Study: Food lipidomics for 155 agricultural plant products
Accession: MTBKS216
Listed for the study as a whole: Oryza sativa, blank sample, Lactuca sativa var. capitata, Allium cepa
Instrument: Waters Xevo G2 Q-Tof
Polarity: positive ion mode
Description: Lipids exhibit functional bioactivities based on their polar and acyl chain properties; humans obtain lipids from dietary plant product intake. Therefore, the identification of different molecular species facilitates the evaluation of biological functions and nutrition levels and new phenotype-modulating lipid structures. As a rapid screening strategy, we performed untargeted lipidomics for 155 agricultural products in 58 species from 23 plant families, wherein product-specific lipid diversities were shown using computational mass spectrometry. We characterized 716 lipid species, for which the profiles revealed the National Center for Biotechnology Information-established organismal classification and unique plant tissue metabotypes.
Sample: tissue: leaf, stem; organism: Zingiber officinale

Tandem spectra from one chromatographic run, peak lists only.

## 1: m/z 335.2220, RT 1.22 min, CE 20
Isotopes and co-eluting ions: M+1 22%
107.0521 10
121.0683 5
136.0575 5
146.0747 14
151.0778 100
152.0795 9
160.0904 4
177.0925 48
178.0963 6
191.1078 9

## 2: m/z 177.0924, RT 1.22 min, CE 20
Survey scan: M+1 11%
103.0596 97
118.0796 35
119.0467 41
121.0673 54
132.0664 31
133.0664 76
146.0816 100
147.0466 94
147.0761 65
148.0734 38

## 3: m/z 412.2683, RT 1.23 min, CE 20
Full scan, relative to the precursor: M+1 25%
136.0573 3
146.0733 5
151.0775 100
152.0809 13
160.0893 3
177.0931 59
178.0982 9
191.1077 18
275.2008 13

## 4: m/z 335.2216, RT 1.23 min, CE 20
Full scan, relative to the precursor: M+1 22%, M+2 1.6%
107.0510 11
117.0724 7
121.0643 6
136.0510 6
146.0759 18
151.0777 100
152.0813 14
177.0924 36
178.0980 11
191.1140 7

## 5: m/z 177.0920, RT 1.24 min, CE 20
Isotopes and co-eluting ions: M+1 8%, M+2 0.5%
101.0467 56
117.0676 51
121.0690 39
131.0617 39
132.0565 31
146.0652 31
146.0770 100
149.0579 42
162.0742 46

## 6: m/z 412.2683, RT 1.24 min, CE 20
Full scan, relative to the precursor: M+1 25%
146.0755 6
151.0776 100
152.0786 6
152.0878 5
160.0901 4
177.0932 52
178.0987 8
191.1074 14
275.2009 14
335.2307 4

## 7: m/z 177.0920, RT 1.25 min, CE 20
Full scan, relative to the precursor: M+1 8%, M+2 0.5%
104.0593 30
105.0701 37
117.0738 30
137.0575 27
146.0775 100
163.1160 30

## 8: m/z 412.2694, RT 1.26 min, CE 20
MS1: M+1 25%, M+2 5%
146.0756 7
151.0686 25
151.0771 100
152.0807 18
177.0916 69
178.0872 6
178.0984 6
191.1146 13
192.1041 9
275.2039 18

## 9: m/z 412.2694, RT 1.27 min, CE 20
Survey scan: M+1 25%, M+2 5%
151.0763 100
152.0732 11
152.0793 5
161.0974 3
177.0476 4
177.0926 53
178.0995 8
191.0995 10
191.1103 9
275.1984 9

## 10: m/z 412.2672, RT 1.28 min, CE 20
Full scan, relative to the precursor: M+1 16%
123.0520 35
151.0757 100
152.0782 14
163.0727 11
177.0940 61
178.0964 14
191.1125 15
205.1274 8
275.2026 12
276.2019 9

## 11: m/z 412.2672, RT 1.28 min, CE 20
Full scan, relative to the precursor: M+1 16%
144.0514 5
146.0783 5
151.0800 100
152.0821 23
153.0815 4
177.0858 18
177.0990 20
191.1111 15
193.1260 4
275.2046 4

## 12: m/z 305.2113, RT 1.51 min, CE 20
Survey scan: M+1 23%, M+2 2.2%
115.0565 3
117.0695 3
121.0668 100
122.0705 9
147.0804 14
161.0989 9
163.1014 3

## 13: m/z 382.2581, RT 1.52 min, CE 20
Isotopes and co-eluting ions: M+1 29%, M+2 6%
121.0668 100
122.0686 8
147.0809 28
148.0830 3
161.0989 13
245.1896 10

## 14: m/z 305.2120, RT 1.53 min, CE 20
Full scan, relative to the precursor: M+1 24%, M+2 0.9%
121.0665 100
122.0709 11
147.0818 25
161.0993 6

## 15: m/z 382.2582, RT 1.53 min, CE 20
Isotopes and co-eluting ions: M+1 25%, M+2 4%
121.0665 100
122.0703 11
147.0826 33
161.0983 17
245.1858 5
245.1962 5

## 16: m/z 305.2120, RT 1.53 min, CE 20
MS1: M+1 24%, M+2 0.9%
121.0663 100
122.0700 11
147.0822 27
161.0974 8

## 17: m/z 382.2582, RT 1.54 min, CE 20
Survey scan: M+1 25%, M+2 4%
121.0667 100
122.0591 4
122.0693 11
147.0812 28
148.0871 4
161.0977 14
245.1911 7

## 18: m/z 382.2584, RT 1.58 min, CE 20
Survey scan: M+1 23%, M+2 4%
121.0651 100
122.0668 4
122.0745 4
147.0815 31
161.0974 15
175.1102 3
245.1883 3

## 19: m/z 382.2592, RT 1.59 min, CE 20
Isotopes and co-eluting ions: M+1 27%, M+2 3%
121.0660 100
122.0647 3
122.0722 9
147.0827 33
148.0841 3
161.0944 10
245.1931 6

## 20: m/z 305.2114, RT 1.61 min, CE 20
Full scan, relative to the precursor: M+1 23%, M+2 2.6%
121.0390 4
121.0642 100
122.0707 7
147.0826 30
161.0927 6
176.1214 4

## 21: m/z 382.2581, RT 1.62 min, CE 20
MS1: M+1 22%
121.0668 100
122.0676 10
122.0787 3
147.0361 5
147.0830 25
148.0778 3
161.0936 17
162.0899 7
191.1454 4
203.0669 6

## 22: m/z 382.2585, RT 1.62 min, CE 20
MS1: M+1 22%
121.0426 5
121.0654 100
122.0685 6
147.0701 24
147.0806 19
148.0869 5
151.0741 3
161.0951 9
245.1978 5
366.9859 7

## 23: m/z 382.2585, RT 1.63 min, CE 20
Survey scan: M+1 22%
121.0663 100
122.0679 8
147.0582 4
147.0841 33
148.0851 5
161.0995 13
245.1887 6
246.1742 4

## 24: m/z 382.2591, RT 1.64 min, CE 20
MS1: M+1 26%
119.0784 5
121.0651 100
122.0710 5
147.0816 23
161.0955 10
245.1921 9

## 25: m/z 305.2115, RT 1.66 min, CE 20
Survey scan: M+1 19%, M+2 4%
121.0669 100
122.0586 8
122.0703 14
132.0532 3
147.0810 20
161.0968 10

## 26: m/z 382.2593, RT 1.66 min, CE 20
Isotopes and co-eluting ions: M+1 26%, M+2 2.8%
121.0656 100
122.0692 7
147.0832 29
161.0810 3
161.0925 10
161.0994 6
245.1883 12

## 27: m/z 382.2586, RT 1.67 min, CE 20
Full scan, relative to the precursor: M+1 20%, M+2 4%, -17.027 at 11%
121.0662 100
122.0693 9
147.0816 23
148.0829 6
161.1003 14
245.1721 8
245.1924 14
246.1806 5

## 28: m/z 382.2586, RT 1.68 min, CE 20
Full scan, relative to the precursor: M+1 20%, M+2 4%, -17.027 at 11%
121.0648 100
122.0703 5
123.0766 5
131.0484 8
146.0745 9
147.0823 34
148.0839 5
161.0991 12
245.1943 8

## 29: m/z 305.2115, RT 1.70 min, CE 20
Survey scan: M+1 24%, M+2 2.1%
121.0673 100
122.0662 17
147.0836 29
161.0979 25

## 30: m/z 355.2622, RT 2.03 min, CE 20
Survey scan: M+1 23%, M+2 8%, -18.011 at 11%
105.0755 8
107.0496 100
108.0552 8
109.1034 5
127.1105 4
133.0636 4
151.0811 3
189.1673 20
216.1180 6
297.2174 4

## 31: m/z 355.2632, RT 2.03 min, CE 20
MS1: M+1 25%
107.0262 4
107.0494 100
107.0878 5
108.0511 11
133.0249 4
133.0668 5
171.0814 9

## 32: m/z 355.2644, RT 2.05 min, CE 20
105.0683 4
105.1060 6
107.0011 4
107.0493 100
107.0565 33
110.1078 6
121.0600 5
133.0658 10
177.0937 7
183.0643 41

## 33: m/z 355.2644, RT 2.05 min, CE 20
105.0716 4
107.0271 13
107.0480 100
107.0878 9
109.0943 31
133.0653 16
137.0649 4
144.0516 5
167.0778 10
191.1231 7

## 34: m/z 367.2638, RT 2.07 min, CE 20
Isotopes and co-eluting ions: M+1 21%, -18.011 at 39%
107.0582 24
117.0679 17
121.0651 100
122.0699 12
142.0749 10
147.0849 13
161.0957 15
161.1212 57
197.0912 23
253.2126 10

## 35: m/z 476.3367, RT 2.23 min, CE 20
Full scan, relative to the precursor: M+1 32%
121.1108 6
135.0422 4
151.0768 100
152.0769 6
162.0732 6
177.0848 23
177.0953 64
178.0954 12
203.1151 10
381.2820 4

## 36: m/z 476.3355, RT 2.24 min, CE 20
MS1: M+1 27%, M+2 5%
151.0772 100
152.0799 4
177.0929 51
178.0963 5
243.1367 3
381.2878 4

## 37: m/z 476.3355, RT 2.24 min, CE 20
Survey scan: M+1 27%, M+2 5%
119.0535 5
121.1006 7
147.0826 4
151.0486 5
151.0749 100
152.0784 12
177.0831 14
177.0952 27
178.1042 5
229.1225 5

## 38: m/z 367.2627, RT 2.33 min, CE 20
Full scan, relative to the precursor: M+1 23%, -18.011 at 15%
121.0658 100
122.0695 3
135.0820 4
147.0521 3
147.0833 5
201.1153 4

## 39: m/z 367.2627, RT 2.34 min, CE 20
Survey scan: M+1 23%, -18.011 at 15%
121.0650 100
122.0627 4
122.0710 6
139.1125 4
161.0980 3

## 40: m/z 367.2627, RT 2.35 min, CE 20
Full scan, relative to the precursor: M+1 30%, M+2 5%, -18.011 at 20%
107.0822 7
119.0835 3
121.0655 100
121.1007 4
122.0676 12

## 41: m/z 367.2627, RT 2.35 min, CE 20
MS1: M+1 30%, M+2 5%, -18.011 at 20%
107.0831 4
121.0658 100
122.0674 9
147.0835 5
173.0928 6

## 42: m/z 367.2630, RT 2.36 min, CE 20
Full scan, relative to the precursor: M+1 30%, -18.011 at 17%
107.0469 4
107.0846 7
121.0656 100
121.1019 5
122.0696 16
147.0796 3
159.0835 4

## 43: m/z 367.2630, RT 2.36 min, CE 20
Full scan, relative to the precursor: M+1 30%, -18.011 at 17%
105.0343 6
121.0669 100
122.0693 9
131.0889 4
147.0494 5
149.0937 5
161.0858 5
189.1239 4

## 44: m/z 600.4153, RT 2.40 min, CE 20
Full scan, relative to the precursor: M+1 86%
109.1044 70
121.1024 93
145.1012 54
156.0971 80
159.1158 72
167.0860 72
171.1177 61
173.1339 72
185.1330 83
331.2145 100

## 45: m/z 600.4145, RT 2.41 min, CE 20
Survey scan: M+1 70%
119.0842 60
121.0973 38
133.1030 41
157.0979 48
159.1162 51
160.1172 29
173.1310 32
201.1199 35
233.1532 42
275.1726 100

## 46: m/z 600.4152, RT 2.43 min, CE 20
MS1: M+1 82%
145.0997 91
159.1164 100
165.0907 62
171.1161 76
183.1189 62
185.1336 62
209.1317 75
255.1700 75
263.1678 66
331.2459 63

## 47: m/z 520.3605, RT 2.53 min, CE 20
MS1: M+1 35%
121.1001 4
151.0771 100
152.0779 9
177.0913 22
177.1012 6
191.1087 22
243.1460 4

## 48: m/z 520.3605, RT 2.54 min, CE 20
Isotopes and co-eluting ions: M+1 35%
136.0509 7
151.0763 100
152.0846 4
159.0770 6
177.0769 7
177.0932 35
178.0918 6
178.1004 5
191.1079 20
217.1227 5

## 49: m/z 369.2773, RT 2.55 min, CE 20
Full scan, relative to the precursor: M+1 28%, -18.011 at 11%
107.0477 6
121.0670 100
122.0683 13
147.0814 4
158.0598 7

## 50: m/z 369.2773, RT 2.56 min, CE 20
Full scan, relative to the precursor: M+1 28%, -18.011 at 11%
121.0660 100
122.0673 5
122.0731 3

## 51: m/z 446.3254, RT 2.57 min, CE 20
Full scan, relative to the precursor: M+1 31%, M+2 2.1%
121.0437 3
121.0667 100
122.0708 11
135.0803 6
147.0814 15
161.0912 4
171.0798 5

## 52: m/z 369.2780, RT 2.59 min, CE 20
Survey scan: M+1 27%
121.0657 100
122.0696 12
147.0485 5
171.0773 4

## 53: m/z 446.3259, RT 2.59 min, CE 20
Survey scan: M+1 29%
121.0636 100
122.0699 5
123.1157 4
147.0813 35
154.0821 5
163.0661 3
207.1115 4
217.1995 4
256.1772 4
369.2871 4

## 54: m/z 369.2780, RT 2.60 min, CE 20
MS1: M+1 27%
119.0811 4
121.0661 100
122.0676 12
122.0734 8
147.0434 7

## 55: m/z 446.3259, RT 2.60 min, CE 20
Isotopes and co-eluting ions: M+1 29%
107.0862 5
121.0656 100
122.0700 9
123.0668 5
147.0798 34
177.1574 7

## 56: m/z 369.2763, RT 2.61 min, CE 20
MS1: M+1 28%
101.0564 6
107.0848 8
119.0541 8
121.0363 6
121.0640 100
121.0993 10
122.0623 12
147.0466 50
147.0795 10
247.1817 5

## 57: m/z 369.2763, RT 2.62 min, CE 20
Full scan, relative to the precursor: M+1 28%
109.1042 6
119.0514 4
121.0656 100
121.1410 8
147.0433 21
147.0509 9
147.0842 4
189.0510 10
266.9914 4

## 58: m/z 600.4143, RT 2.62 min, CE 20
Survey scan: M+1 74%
119.0886 81
133.1037 57
167.1049 75
171.1234 100
173.1320 85
193.0988 71
207.1152 58
223.1486 84
299.2117 66
438.3124 90

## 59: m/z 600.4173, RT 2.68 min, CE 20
107.0870 65
133.0960 47
145.0938 43
147.1214 61
157.1049 53
159.1142 80
171.1160 63
175.1181 70
197.0378 50
221.1576 100

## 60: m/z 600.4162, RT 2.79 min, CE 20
126.0670 41
157.0968 29
157.1061 27
165.0962 30
169.0907 100
171.1193 48
197.1307 32
221.1427 36
247.1701 34
299.1941 32

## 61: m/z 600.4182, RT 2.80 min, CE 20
133.0989 86
135.1166 50
145.1003 52
157.0922 43
165.0922 61
189.1172 40
211.1513 52
221.1482 93
221.1574 100
520.3585 44

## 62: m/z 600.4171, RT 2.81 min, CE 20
151.0822 34
157.1033 20
165.0934 20
173.1319 21
221.1407 39
221.1534 100
260.1425 100
441.3006 25
520.3465 34
521.3539 32

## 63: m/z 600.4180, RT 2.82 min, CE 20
121.0996 42
145.0998 42
157.1051 100
159.1185 32
165.0862 35
165.0952 49
203.1447 39
221.1552 82
520.3470 33
583.4216 87

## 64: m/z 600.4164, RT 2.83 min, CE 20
157.1026 26
165.0944 29
181.1071 32
183.1160 16
213.1669 16
221.1556 100
347.2356 16
352.2378 61
520.3537 37
521.3328 56

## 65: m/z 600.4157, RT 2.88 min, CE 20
107.0896 25
121.0977 29
135.0815 25
145.0999 49
157.1051 33
165.0928 86
197.1255 31
221.1386 37
221.1539 100
352.2388 34

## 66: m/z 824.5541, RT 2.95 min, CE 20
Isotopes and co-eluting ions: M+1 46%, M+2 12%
139.0685 40
185.1119 32
242.2177 34
317.2414 40
333.2552 37
335.2569 100
361.2534 48
569.4200 37
611.4690 60
611.6735 36

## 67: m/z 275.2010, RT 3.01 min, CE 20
107.0521 35
117.0620 10
121.0642 13
145.0667 11
146.0715 23
151.0760 100
152.0801 18
177.0928 45
178.0962 13
191.1051 18

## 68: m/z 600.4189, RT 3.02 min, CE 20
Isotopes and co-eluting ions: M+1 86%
105.0684 100
107.0815 37
145.0989 47
157.1040 56
159.1136 41
159.1228 37
173.1349 73
221.1530 55
223.1462 28
225.1619 33

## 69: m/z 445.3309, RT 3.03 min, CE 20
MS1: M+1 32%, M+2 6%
107.0846 5
137.1200 5
146.0721 4
147.0681 4
151.0763 100
152.0786 9
177.0840 25
177.0965 16
191.1107 15
275.1982 7

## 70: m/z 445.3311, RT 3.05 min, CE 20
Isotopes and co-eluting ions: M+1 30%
146.0740 9
151.0743 100
152.0796 7
177.0867 17
177.0959 23
178.0999 6
191.0814 13
191.1121 7
259.1505 7
275.2009 9

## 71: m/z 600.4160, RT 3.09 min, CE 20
119.0870 55
137.0941 43
156.0930 38
165.0899 39
199.1490 70
209.1261 38
221.1457 38
221.1581 100
323.3664 84
384.1371 49

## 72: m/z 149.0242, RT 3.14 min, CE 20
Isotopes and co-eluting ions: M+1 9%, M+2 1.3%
149.0131 100

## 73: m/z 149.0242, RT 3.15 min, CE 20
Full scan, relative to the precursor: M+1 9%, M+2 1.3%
112.0919 100

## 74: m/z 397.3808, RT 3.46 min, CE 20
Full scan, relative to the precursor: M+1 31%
107.0891 99
109.1041 34
147.0979 97
147.1193 49
161.1337 100
162.1427 43
164.1452 36
191.1722 33
216.1843 37
262.2475 34

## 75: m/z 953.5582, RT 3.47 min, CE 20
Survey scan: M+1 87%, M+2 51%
556.1917 41
557.1864 22
557.2186 5
569.2086 5
629.2208 100
630.1766 9
630.2231 64
630.2510 17
631.2128 30
675.2565 5

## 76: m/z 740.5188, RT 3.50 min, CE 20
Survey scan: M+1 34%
306.2770 100
307.2763 16
307.2906 14
337.2743 52
338.2757 12

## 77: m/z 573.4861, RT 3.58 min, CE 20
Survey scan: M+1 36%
100.1143 12
123.0834 11
125.0879 19
131.0867 13
136.1206 25
147.0512 12
158.0992 11
166.9102 11
318.2521 18
573.4940 100

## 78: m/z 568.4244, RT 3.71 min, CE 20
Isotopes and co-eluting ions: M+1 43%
105.0672 97
107.0871 72
133.1035 85
157.0977 59
159.1183 77
169.0955 89
171.1153 100
196.1204 71
198.1402 55
271.1265 65

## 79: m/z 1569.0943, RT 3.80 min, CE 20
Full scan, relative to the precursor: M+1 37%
335.2568 36
336.2626 9
337.2729 11
595.4700 17
613.4800 100
614.4866 57
615.4908 13
792.5598 67
793.5620 49
794.5635 15

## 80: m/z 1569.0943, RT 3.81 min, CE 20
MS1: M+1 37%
335.2563 45
336.2599 13
337.2737 9
595.4692 13
613.4824 100
614.4852 61
615.4854 16
792.5600 67
793.5643 53
794.5677 14

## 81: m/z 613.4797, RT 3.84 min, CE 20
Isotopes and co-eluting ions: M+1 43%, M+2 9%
119.0942 12
135.1072 9
149.1291 9
161.1297 9
171.1126 12
173.1282 17
259.2068 10
335.2603 17
596.4651 11
613.4778 100

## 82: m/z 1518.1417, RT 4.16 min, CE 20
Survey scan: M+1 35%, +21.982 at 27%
184.0741 28
758.5690 30
759.5713 20
760.5725 7
1516.1316 100
1518.1399 92

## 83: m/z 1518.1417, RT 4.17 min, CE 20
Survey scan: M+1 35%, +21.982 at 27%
184.0728 24
758.5675 32
759.5748 23
760.5689 5
1516.1309 94
1518.1390 100

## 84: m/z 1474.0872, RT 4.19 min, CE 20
184.0738 16
758.5669 100
759.5715 37
760.5822 5
1474.0873 9

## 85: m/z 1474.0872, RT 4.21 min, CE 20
184.0732 14
758.5683 100
759.5739 36
760.5803 4
1474.0885 12

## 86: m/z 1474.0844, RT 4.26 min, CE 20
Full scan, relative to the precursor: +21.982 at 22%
184.0726 19
758.5663 100
759.5649 43
784.5678 6
784.6042 3
785.5601 5
1474.0844 7

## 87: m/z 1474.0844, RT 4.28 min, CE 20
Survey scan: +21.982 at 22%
184.0681 13
758.5673 100
759.5004 7
759.5765 53
784.5733 18
785.5796 11
785.6192 4
786.5862 4
1474.0903 6

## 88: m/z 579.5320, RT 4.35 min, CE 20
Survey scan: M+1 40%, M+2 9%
109.1032 67
149.1349 24
285.2419 20
300.1766 18
315.2896 26
335.2409 86
430.3666 17
515.5893 18
521.4446 16
579.5372 100

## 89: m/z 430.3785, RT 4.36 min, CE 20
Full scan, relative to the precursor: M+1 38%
136.0876 11
137.0987 13
164.0842 48
165.0865 79
165.0941 100
166.0896 8
166.0979 24
205.1179 7
205.1275 9
430.3778 41

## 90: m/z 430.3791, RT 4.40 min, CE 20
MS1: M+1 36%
107.0851 9
136.0815 6
136.0904 14
137.0984 10
164.0848 28
165.0912 100
166.1010 8
205.1230 12
206.1280 8
430.3817 29

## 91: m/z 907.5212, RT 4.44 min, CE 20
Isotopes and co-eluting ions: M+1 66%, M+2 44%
569.2028 100
570.2037 58
571.2028 25
597.1966 27
598.1999 17
628.2160 17
629.2213 78
630.2240 42
631.2253 19
907.5182 26

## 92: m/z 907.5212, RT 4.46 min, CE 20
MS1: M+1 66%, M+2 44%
569.2023 100
570.2047 49
571.2030 23
597.1968 32
598.1985 17
628.2110 17
629.2231 77
630.2251 43
631.2239 20
907.5206 28

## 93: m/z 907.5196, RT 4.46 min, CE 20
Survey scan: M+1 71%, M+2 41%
569.2015 100
570.2051 52
571.2028 24
597.1963 33
598.1982 15
628.2186 19
629.2224 79
630.2241 44
631.2227 19
907.5222 31

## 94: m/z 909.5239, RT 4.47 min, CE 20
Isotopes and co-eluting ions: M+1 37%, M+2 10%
569.2018 95
570.2043 100
571.2011 59
597.1992 31
598.1979 34
599.1987 15
629.2222 71
630.2238 76
631.2241 44
909.5267 23

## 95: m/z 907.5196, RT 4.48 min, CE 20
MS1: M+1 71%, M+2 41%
569.2018 100
570.2034 54
571.2026 23
597.1954 32
598.1995 18
628.2146 17
629.2226 74
630.2256 42
631.2242 19
907.5200 27

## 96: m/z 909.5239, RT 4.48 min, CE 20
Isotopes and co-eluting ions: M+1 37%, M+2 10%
569.2025 98
570.2057 100
571.2042 63
597.1955 30
598.1992 32
599.1996 18
629.2222 76
630.2217 94
631.2227 53
909.5220 26

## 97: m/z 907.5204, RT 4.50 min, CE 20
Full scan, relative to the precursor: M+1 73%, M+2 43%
569.2040 100
570.2074 52
571.2074 26
597.1994 35
598.2010 19
628.2161 21
629.2233 88
630.2267 49
631.2253 19
907.5222 33

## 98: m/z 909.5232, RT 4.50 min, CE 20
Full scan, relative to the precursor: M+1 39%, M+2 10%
569.2015 100
570.2050 100
571.2035 59
597.1973 24
598.1998 35
599.1967 17
629.2221 69
630.2249 89
631.2265 47
909.5236 31

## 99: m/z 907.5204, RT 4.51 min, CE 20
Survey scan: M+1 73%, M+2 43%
569.2025 100
570.2045 54
571.2042 27
597.1995 32
598.1977 18
628.2173 26
629.2230 85
630.2249 45
631.2277 22
907.5188 32

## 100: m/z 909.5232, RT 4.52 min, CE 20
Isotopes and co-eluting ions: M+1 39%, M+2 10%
569.2048 85
570.2056 100
571.2024 56
597.2031 21
598.1988 30
599.2007 19
629.2222 63
630.2246 86
631.2220 41
909.5291 28

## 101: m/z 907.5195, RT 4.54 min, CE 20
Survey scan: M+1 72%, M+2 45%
569.2029 100
570.2085 41
571.2029 20
597.1950 20
598.1985 17
628.2147 23
629.2205 73
630.2240 42
631.2270 17
907.5256 26

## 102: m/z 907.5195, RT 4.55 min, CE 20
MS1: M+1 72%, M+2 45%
569.2020 100
570.2114 45
571.2032 19
597.1906 33
598.1849 13
628.2113 22
629.1754 12
629.2214 76
630.2306 44
907.5167 37

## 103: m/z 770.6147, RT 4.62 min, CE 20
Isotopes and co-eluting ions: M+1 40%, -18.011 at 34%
184.0733 100
250.2518 14
262.2514 57
263.2428 13
479.3002 9
572.5485 19
590.5416 12
629.5508 21
752.5919 10
752.6287 19

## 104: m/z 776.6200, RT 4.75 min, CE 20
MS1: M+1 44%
184.0742 21
262.2544 7
280.2645 9
298.2633 12
577.5172 6
578.5406 6
664.6253 100
665.6280 44
666.6328 8
776.6228 9

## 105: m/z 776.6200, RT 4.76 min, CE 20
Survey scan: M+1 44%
184.0732 26
250.2663 3
281.2492 7
647.6174 5
664.6257 100
665.6083 29
665.6392 36
666.6165 14
666.6459 11
758.5804 3

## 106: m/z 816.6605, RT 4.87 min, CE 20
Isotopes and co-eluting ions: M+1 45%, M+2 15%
128.0671 36
280.2635 30
618.5771 18
636.5939 100
637.5990 49
638.6194 13
654.5841 42
654.6201 58
655.5591 36
655.6003 37

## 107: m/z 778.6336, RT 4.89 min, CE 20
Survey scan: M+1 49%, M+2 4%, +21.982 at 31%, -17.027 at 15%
184.0699 20
252.2615 7
264.2804 4
282.2818 17
283.2808 5
300.2852 12
648.6259 8
666.6438 100
667.6401 54
668.6417 5

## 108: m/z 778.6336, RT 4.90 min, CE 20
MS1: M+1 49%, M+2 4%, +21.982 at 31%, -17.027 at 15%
184.0710 15
264.2606 3
282.2714 11
282.2873 11
283.2922 5
300.2973 5
648.6221 4
666.6414 100
667.6436 44
668.6536 9

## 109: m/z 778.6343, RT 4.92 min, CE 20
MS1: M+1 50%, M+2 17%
184.0733 15
262.2551 10
282.2710 7
282.2870 4
300.2905 11
601.5544 4
666.6413 100
667.6299 18
667.6571 19
668.6533 7

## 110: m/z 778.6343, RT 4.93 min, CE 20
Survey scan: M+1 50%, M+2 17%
184.0710 18
262.2553 39
282.2844 10
300.2779 10
300.2934 22
600.5855 9
666.6288 100
666.6663 21
667.6395 53
667.6605 28

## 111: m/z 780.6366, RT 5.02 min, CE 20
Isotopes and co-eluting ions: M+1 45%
121.1013 7
184.0735 100
250.2396 5
262.2510 64
263.2613 8
600.5593 26
600.5881 19
601.5605 9
602.5870 7
618.5747 7

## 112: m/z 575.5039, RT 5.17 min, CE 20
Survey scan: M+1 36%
107.0869 27
119.0790 11
133.1056 11
147.1195 10
149.1346 14
179.1430 9
179.1820 11
245.2209 12
264.2193 11
575.4988 100

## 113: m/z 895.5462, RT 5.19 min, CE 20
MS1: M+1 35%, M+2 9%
555.2247 69
556.2256 100
557.2268 53
583.2217 17
584.2205 29
614.2421 20
615.2430 75
616.2453 91
617.2470 42
895.5474 26

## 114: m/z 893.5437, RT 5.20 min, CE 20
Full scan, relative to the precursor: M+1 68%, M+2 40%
555.2233 100
556.2269 52
557.2268 26
583.2179 26
584.2233 14
614.2388 39
615.2446 86
616.2457 50
617.2466 20
893.5425 40

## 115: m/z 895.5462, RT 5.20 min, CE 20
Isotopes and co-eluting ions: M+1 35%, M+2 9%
555.2232 75
556.2277 100
557.2247 54
583.2172 18
584.2222 26
614.2351 18
615.2437 74
616.2471 90
617.2482 47
895.5455 33

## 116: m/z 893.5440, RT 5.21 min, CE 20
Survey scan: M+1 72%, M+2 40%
555.2231 100
556.2270 54
557.2269 25
583.2183 26
584.2216 14
614.2365 38
615.2440 95
616.2451 51
617.2455 22
893.5429 39

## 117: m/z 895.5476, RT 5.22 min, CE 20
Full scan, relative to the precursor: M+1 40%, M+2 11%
555.2242 84
556.2279 100
557.2247 65
583.2182 21
584.2219 26
614.2390 23
615.2425 82
616.2449 94
617.2455 51
895.5459 35

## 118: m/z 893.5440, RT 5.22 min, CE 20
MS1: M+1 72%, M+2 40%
555.2239 100
556.2264 52
557.2253 23
583.2184 27
584.2205 14
614.2371 36
615.2442 93
616.2466 49
617.2459 20
893.5430 39
